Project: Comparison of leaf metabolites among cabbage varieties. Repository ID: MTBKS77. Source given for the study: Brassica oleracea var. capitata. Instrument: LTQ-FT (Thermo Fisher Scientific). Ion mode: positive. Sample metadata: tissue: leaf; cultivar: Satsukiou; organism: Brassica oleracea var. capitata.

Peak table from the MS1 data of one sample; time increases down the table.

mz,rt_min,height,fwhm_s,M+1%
153.998,1.72,1.3e4,7,-
818.376,1.72,1.3e4,13,61
265.952,1.72,1.2e4,13,-
1102.776,1.72,1.2e4,9,-
818.935,1.72,1.2e4,11,-
265.949,1.72,1.1e4,9,-
810.826,1.72,9.5e3,13,-
154.998,1.72,9.2e3,7,-
154.997,1.72,8.7e3,7,-
311.999,1.98,9.1e3,12,-
236.184,2.01,4.0e4,20,-
267.951,2.01,4.0e4,12,9
540.613,2.01,3.0e4,8,60
810.338,2.01,2.5e4,8,81
1123.720,2.01,1.9e4,82,-
812.424,2.01,1.4e4,8,-
405.461,2.01,1.2e4,10,-
1080.892,2.01,9.7e3,8,-
235.183,2.17,1.9e4,9,-
304.642,2.23,3.2e4,12,-
540.947,2.23,1.6e4,10,-
307.989,2.23,1.1e4,10,-
154.001,2.23,1.0e4,5,-
235.179,2.31,3.6e4,15,-
265.954,2.48,2.3e4,9,-
378.035,2.52,5.7e4,15,-
309.004,2.52,5.0e4,40,4
312.998,2.52,1.2e4,18,-
377.041,2.52,8.9e3,22,-
810.841,2.55,1.2e4,15,-
378.035,2.70,3.7e4,8,-
1360.764,2.80,5.3e4,7,124
641.271,2.80,4.4e4,8,33
405.210,2.80,3.7e4,7,-
834.410,2.80,3.7e4,7,25
380.032,2.80,3.7e4,10,-
1101.633,2.80,3.6e4,8,59
1114.555,2.80,3.4e4,7,112
405.196,2.80,3.3e4,7,-
405.461,2.80,3.0e4,7,-
304.636,2.80,2.8e4,7,49
304.646,2.80,2.8e4,7,-
405.447,2.80,2.6e4,7,-
304.644,2.80,2.4e4,5,-
405.201,2.80,2.3e4,7,-
154.001,2.80,2.3e4,11,-
269.948,2.80,2.3e4,7,-
379.039,2.80,1.9e4,10,-
1104.710,2.80,1.8e4,7,-
405.451,2.80,1.8e4,7,-
834.911,2.80,1.7e4,10,55
579.271,2.80,1.6e4,8,-
1080.222,2.80,1.6e4,13,100
1120.730,2.80,1.6e4,7,-
405.219,2.80,1.5e4,8,-
1336.877,2.80,1.5e4,7,-
640.287,2.80,1.4e4,13,33
1101.770,2.80,1.4e4,7,61
1116.058,2.80,1.4e4,7,-
810.978,2.80,1.3e4,15,-
203.096,2.80,1.3e4,10,-
1495.739,2.80,1.2e4,9,-
829.892,2.80,1.2e4,15,-
611.261,2.80,1.1e4,7,-
405.456,2.80,1.1e4,11,-
550.853,2.80,1.0e4,8,-
1217.474,2.80,9.8e3,11,63
822.411,2.80,9.8e3,13,-
1218.522,2.80,9.8e3,11,-
562.344,2.80,9.8e3,23,-
154.997,2.80,9.7e3,8,-
1101.558,2.80,9.4e3,8,-
154.002,2.80,8.9e3,8,-
1361.213,2.80,8.7e3,11,-
265.954,3.01,4.9e4,16,-
609.302,3.07,5.7e4,10,-
265.954,3.07,5.7e4,7,-
540.612,3.07,4.7e4,7,70
405.196,3.07,3.4e4,8,26
304.634,3.07,3.3e4,8,-
1114.551,3.07,2.9e4,11,130
312.998,3.07,2.8e4,8,-
405.447,3.07,2.3e4,8,-
641.270,3.07,2.1e4,10,-
818.396,3.07,1.9e4,8,59
265.952,3.07,1.7e4,5,-
834.909,3.07,1.7e4,8,-
1495.749,3.07,1.7e4,7,-
311.988,3.07,1.6e4,11,-
405.201,3.07,1.4e4,8,63
657.265,3.07,1.4e4,11,-
818.370,3.07,1.3e4,8,-
1080.555,3.07,1.3e4,11,159
405.452,3.07,1.2e4,7,-
154.000,3.07,1.1e4,13,-
378.025,3.07,1.0e4,13,-
154.997,3.07,8.7e3,8,-
312.000,3.07,8.6e3,11,-
812.419,3.10,3.3e4,13,-
311.992,3.10,3.1e4,8,-
1360.761,3.10,2.8e4,13,150
269.948,3.10,1.5e4,13,-
405.209,3.10,1.4e4,15,-
153.998,3.10,1.4e4,7,-
265.949,3.10,1.0e4,13,-
307.989,3.10,9.0e3,7,-
203.096,3.10,8.8e3,9,-
304.637,3.29,4.9e4,6,-
405.211,3.29,4.7e4,6,-
405.462,3.29,4.0e4,6,-
641.273,3.29,3.9e4,8,-
834.413,3.29,3.8e4,8,73
304.646,3.29,3.2e4,8,-
1080.564,3.29,2.6e4,6,-
269.948,3.29,2.5e4,6,-
313.992,3.29,2.3e4,8,-
309.986,3.29,2.2e4,6,-
154.002,3.29,2.0e4,6,-
154.000,3.29,1.8e4,6,-
405.220,3.29,1.7e4,6,-
405.454,3.29,1.5e4,7,-
810.985,3.29,1.4e4,16,-
626.347,3.29,1.2e4,10,-
405.467,3.29,1.2e4,11,-
1115.025,3.29,1.1e4,11,-
308.978,3.29,1.0e4,10,-
540.611,3.31,4.4e4,6,-
304.641,3.31,4.3e4,8,63
1361.263,3.31,4.2e4,8,93
405.196,3.31,2.2e4,8,37
405.201,3.31,2.2e4,6,-
405.447,3.31,1.6e4,6,-
541.280,3.31,1.5e4,11,-
608.273,3.31,1.3e4,6,-
154.999,3.31,1.3e4,6,-
154.000,3.31,1.2e4,14,-
153.998,3.31,1.1e4,8,-
405.451,3.31,1.1e4,8,-
1362.767,3.31,1.1e4,8,-
154.998,3.31,8.6e3,6,-
304.634,3.34,2.7e4,8,22
380.032,3.34,2.6e4,8,27
312.998,3.34,2.3e4,8,-
821.909,3.34,1.9e4,27,52
1080.888,3.34,1.5e4,8,-
311.988,3.34,1.4e4,6,-
609.315,3.34,1.2e4,13,41
154.997,3.34,9.9e3,8,-
236.182,3.34,9.8e3,10,-
203.096,3.34,8.9e3,9,-
309.005,3.50,4.2e4,12,-
304.642,3.50,3.0e4,5,-
235.183,3.50,2.2e4,7,-
540.612,3.59,2.7e4,8,-
609.238,3.59,2.6e4,19,-
811.401,3.59,2.5e4,8,-
541.282,3.59,1.2e4,14,-
1360.765,3.84,5.7e4,8,152
1114.556,3.84,5.6e4,8,122
405.461,3.84,5.0e4,8,-
380.032,3.84,4.8e4,8,-
834.410,3.84,4.8e4,9,81
641.272,3.84,4.1e4,8,-
154.000,3.84,3.7e4,9,-
405.196,3.84,3.6e4,8,-
405.447,3.84,3.5e4,8,-
304.644,3.84,3.4e4,6,63
405.200,3.84,3.2e4,8,-
304.636,3.84,3.0e4,8,-
309.986,3.84,3.0e4,11,-
811.880,3.84,2.5e4,8,-
405.451,3.84,2.5e4,8,-
657.267,3.84,2.3e4,8,-
1080.558,3.84,2.1e4,8,-
579.271,3.84,2.1e4,17,-
608.274,3.84,2.0e4,9,-
1217.518,3.84,1.7e4,9,-
829.392,3.84,1.7e4,8,88
405.220,3.84,1.6e4,11,-
1124.723,3.84,1.6e4,35,-
154.998,3.84,1.6e4,9,-
154.999,3.84,1.5e4,11,-
405.187,3.84,1.3e4,15,-
153.998,3.84,1.3e4,11,-
1123.053,3.84,1.2e4,11,-
611.301,3.84,1.2e4,9,-
154.999,3.84,1.1e4,19,-
310.995,3.84,1.0e4,8,-
818.872,3.84,1.0e4,8,-
154.997,3.84,1.0e4,8,-
811.401,3.96,5.7e4,14,-
811.376,3.96,5.5e4,9,-
236.184,3.96,5.2e4,9,-
304.641,3.96,4.7e4,12,-
405.196,3.96,3.8e4,12,26
311.992,3.96,3.2e4,9,16
1119.726,3.96,3.2e4,12,36
811.877,3.96,2.3e4,12,-
612.289,3.96,2.0e4,9,-
610.306,3.96,1.9e4,9,-
818.396,3.96,1.6e4,12,95
405.201,3.96,1.5e4,9,64
310.994,3.96,1.5e4,9,-
267.949,3.96,1.4e4,14,-
154.001,3.96,1.2e4,17,-
1080.890,3.96,1.2e4,9,-
1495.752,3.96,1.1e4,14,-
826.409,3.96,1.0e4,9,-
1101.617,3.99,2.8e4,18,60
269.948,3.99,1.9e4,9,-
821.392,3.99,9.1e3,9,-
235.176,4.04,4.6e4,17,-
304.634,4.04,4.0e4,12,27
811.902,4.04,3.4e4,14,-
818.368,4.04,2.0e4,12,78
153.998,4.04,2.0e4,9,16
1116.054,4.04,1.8e4,11,-
308.997,4.04,1.7e4,12,-
376.028,4.04,1.7e4,12,-
829.389,4.04,1.4e4,6,-
265.956,4.04,1.4e4,11,-
223.539,4.04,1.2e4,9,-
223.542,4.04,9.8e3,9,-
1363.257,4.04,8.6e3,9,-
312.005,4.04,8.5e3,14,-
236.184,4.20,5.5e4,21,-
540.947,4.20,3.5e4,7,-
810.842,4.20,2.3e4,9,-
154.000,4.20,1.4e4,9,-
405.460,4.20,1.4e4,7,-
309.986,4.20,1.1e4,5,-
1495.760,4.20,8.9e3,7,-
540.612,4.42,4.0e4,8,59
812.421,4.42,2.6e4,7,-
380.032,4.42,2.0e4,15,-
641.270,4.42,1.7e4,7,-
405.460,4.42,1.1e4,7,-
153.998,4.42,9.1e3,20,-
405.463,4.50,4.0e4,13,-
304.636,4.50,2.9e4,8,-
611.280,4.50,2.0e4,9,-
154.002,4.50,1.5e4,19,-
117.591,4.50,1.5e4,11,-
405.713,4.50,1.4e4,13,-
405.216,4.50,1.1e4,17,-
405.468,4.50,1.0e4,11,-
810.494,4.50,9.2e3,28,-
154.000,4.55,1.3e4,20,-
810.338,4.57,4.9e4,7,41
312.000,4.57,2.2e4,7,-
307.989,4.57,2.1e4,9,-
1101.554,4.57,1.3e4,18,37
608.267,4.57,1.2e4,15,-
405.447,4.60,2.8e4,11,-
818.368,4.60,1.5e4,6,-
818.398,4.60,1.3e4,15,140
265.952,4.60,1.3e4,12,-
640.289,4.60,1.2e4,12,-
405.205,4.60,1.2e4,15,44
821.891,4.60,1.2e4,13,-
306.980,4.60,1.1e4,9,-
1115.026,4.60,9.5e3,15,-
117.590,4.60,8.8e3,11,-
641.273,4.62,5.1e4,13,29
551.352,4.62,4.8e4,6,41
312.998,4.62,4.7e4,13,-
1114.557,4.62,4.3e4,11,105
405.196,4.62,4.2e4,9,29
304.634,4.62,4.1e4,7,25
834.411,4.62,3.5e4,11,96
304.636,4.62,3.1e4,11,33
235.176,4.62,3.1e4,14,-
269.948,4.62,3.1e4,18,-
570.327,4.62,3.0e4,8,82
304.645,4.62,3.0e4,20,41
1080.556,4.62,2.7e4,6,-
311.987,4.62,2.6e4,7,19
405.201,4.62,2.6e4,9,46
608.274,4.62,2.3e4,13,-
657.267,4.62,2.1e4,11,-
313.992,4.62,2.1e4,17,-
579.271,4.62,1.8e4,11,-
309.986,4.62,1.7e4,15,34
154.998,4.62,1.6e4,7,-
153.999,4.62,1.6e4,15,-
405.452,4.62,1.6e4,11,-
550.853,4.62,1.6e4,11,-
154.999,4.62,1.5e4,9,-
1081.225,4.62,1.5e4,11,-
626.347,4.62,1.4e4,17,-
154.997,4.62,1.4e4,8,-
1123.058,4.62,1.2e4,9,-
1495.750,4.62,1.2e4,11,-
405.220,4.62,1.2e4,18,-
1141.662,4.62,9.9e3,22,-
561.841,4.65,1.1e4,43,78
810.339,4.67,5.8e4,8,87
1360.767,4.67,5.5e4,15,178
405.210,4.67,4.1e4,15,-
405.461,4.67,2.6e4,13,-
1123.719,4.67,2.2e4,77,67
821.911,4.67,1.6e4,9,-
1080.891,4.67,1.5e4,15,-
305.143,4.67,1.3e4,9,-
203.097,4.67,1.2e4,18,-
376.043,4.67,1.2e4,11,-
818.868,4.67,1.1e4,20,-
405.456,4.67,1.0e4,9,-
308.978,4.67,9.6e3,20,-
1125.544,4.67,8.5e3,29,59
235.183,4.70,5.0e4,7,-
154.001,4.70,3.6e4,17,-
1116.059,4.70,1.8e4,22,-
154.999,4.70,1.5e4,9,-
812.921,4.70,1.3e4,8,-
810.478,4.70,1.2e4,15,-
611.301,4.70,1.0e4,18,-
235.185,4.70,8.9e3,7,-
378.034,5.00,5.7e4,10,-
311.992,5.06,4.1e4,11,33
818.899,5.06,2.9e4,8,-
821.408,5.06,2.3e4,11,-
818.869,5.06,2.2e4,9,-
154.997,5.06,1.9e4,8,-
236.182,5.06,1.7e4,5,-
834.894,5.06,1.3e4,12,-
305.145,5.06,1.0e4,10,-
267.954,5.06,8.9e3,16,-
1118.725,5.08,5.4e4,11,74
1360.764,5.08,5.0e4,9,177
405.196,5.08,4.7e4,8,32
304.634,5.08,4.2e4,9,24
570.325,5.08,3.8e4,9,61
405.447,5.08,3.3e4,8,-
641.271,5.08,3.3e4,9,-
380.032,5.08,2.9e4,8,25
304.645,5.08,2.8e4,8,22
551.352,5.08,2.7e4,9,-
304.636,5.08,2.6e4,9,25
269.948,5.08,2.5e4,8,-
608.274,5.08,2.4e4,8,-
405.201,5.08,2.3e4,8,39
153.998,5.08,2.1e4,8,-
818.396,5.08,1.7e4,11,-
405.205,5.08,1.5e4,11,59
405.452,5.08,1.4e4,8,-
818.370,5.08,1.4e4,12,-
1335.871,5.08,1.4e4,41,86
267.949,5.08,1.3e4,11,-
550.852,5.08,1.2e4,6,-
1218.471,5.08,1.2e4,8,-
405.188,5.08,1.1e4,8,-
826.410,5.08,1.0e4,14,-
236.180,5.08,1.0e4,8,-
154.999,5.08,1.0e4,6,-
405.219,5.08,1.0e4,9,-
223.540,5.08,9.7e3,9,-
1118.646,5.08,8.6e3,14,-
405.214,5.08,8.5e3,20,-
1114.555,5.11,4.0e4,9,118
834.409,5.11,3.2e4,9,105
304.647,5.11,2.8e4,8,22
405.209,5.11,2.7e4,9,44
154.001,5.11,2.6e4,8,-
405.460,5.11,2.4e4,9,-
579.271,5.11,2.1e4,8,-
657.266,5.11,1.7e4,9,-
309.986,5.11,1.5e4,8,-
1080.557,5.11,1.3e4,9,175
306.980,5.11,1.2e4,9,-
154.998,5.11,1.2e4,9,-
829.391,5.11,1.2e4,11,157
154.999,5.11,1.1e4,8,-
153.999,5.11,1.0e4,14,-
405.470,5.11,9.6e3,16,-
550.836,5.11,9.6e3,9,-
405.456,5.11,9.3e3,16,-
117.590,5.11,8.9e3,8,-
280.005,5.11,8.7e3,9,-
235.183,5.13,4.1e4,9,-
309.985,5.13,1.6e4,12,-
609.221,5.13,1.0e4,20,-
1361.210,5.13,8.7e3,14,-
236.184,5.23,2.5e4,8,-
818.917,5.29,3.3e4,7,-
609.238,5.29,3.0e4,9,-
810.939,5.29,3.0e4,7,-
540.612,5.29,2.8e4,5,-
1360.764,5.29,2.5e4,7,-
405.210,5.29,1.4e4,7,-
1080.889,5.29,1.3e4,7,-
811.440,5.29,1.2e4,9,-
377.041,5.29,1.1e4,16,-
405.461,5.29,1.0e4,7,-
269.948,5.32,1.0e4,9,-
311.001,5.55,5.4e4,17,-
570.325,5.55,9.9e3,12,-
540.610,5.63,2.5e4,12,-
1495.740,5.63,1.3e4,19,-
376.033,5.63,1.1e4,25,-
